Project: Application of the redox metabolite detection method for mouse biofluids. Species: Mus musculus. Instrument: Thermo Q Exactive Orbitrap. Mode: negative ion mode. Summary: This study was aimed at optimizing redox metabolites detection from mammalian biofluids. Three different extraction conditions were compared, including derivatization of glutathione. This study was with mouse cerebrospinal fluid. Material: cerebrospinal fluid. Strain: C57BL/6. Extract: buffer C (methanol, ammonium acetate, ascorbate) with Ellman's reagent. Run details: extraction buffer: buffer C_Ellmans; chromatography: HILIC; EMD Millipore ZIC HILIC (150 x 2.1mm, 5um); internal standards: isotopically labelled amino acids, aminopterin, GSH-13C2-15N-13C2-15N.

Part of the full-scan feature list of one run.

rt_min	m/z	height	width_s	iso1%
7.73	147.032	1.6e6	14	-
7.73	270.949	1.5e6	23	8
7.78	94.982	2.8e6	8	-
7.81	394.970	8.8e7	3	17
7.81	257.985	1.5e7	3	13
7.81	306.989	8.6e6	3	12
7.81	153.999	7.6e6	6	7
7.81	790.952	4.4e6	4	36
7.81	426.942	2.3e6	3	18
7.81	138.988	1.9e6	4	-
7.81	152.991	1.9e6	4	-
7.81	169.994	1.6e6	6	-
7.81	229.989	1.4e6	3	-
7.83	129.021	2.2e6	11	-
7.86	135.032	3.3e6	8	5
7.86	163.027	2.5e6	8	-
7.86	145.016	1.4e6	9	-
7.91	226.999	1.0e7	24	7
7.93	394.971	9.3e7	3	17
7.93	257.985	1.1e7	3	13
7.93	306.990	8.5e6	3	12
7.93	426.944	2.1e6	3	17
7.93	790.954	4.5e6	6	36
7.96	173.011	2.4e6	27	-
7.98	163.027	3.5e6	9	6
8.01	145.016	5.7e6	7	-
8.03	138.987	1.4e6	6	-
8.06	306.990	1.0e7	4	13
8.06	153.999	9.2e6	6	7
8.06	790.953	8.8e6	6	34
8.06	426.944	3.0e6	4	15
8.06	169.994	1.7e6	6	-
8.06	152.991	1.7e6	6	-
8.08	394.971	1.1e8	3	16
8.08	257.985	1.2e7	4	13
8.08	229.990	1.2e6	4	10
8.08	165.042	7.1e6	16	-
8.11	135.031	2.3e7	15	5
8.11	279.056	4.0e6	12	9
8.11	94.982	2.6e6	16	-
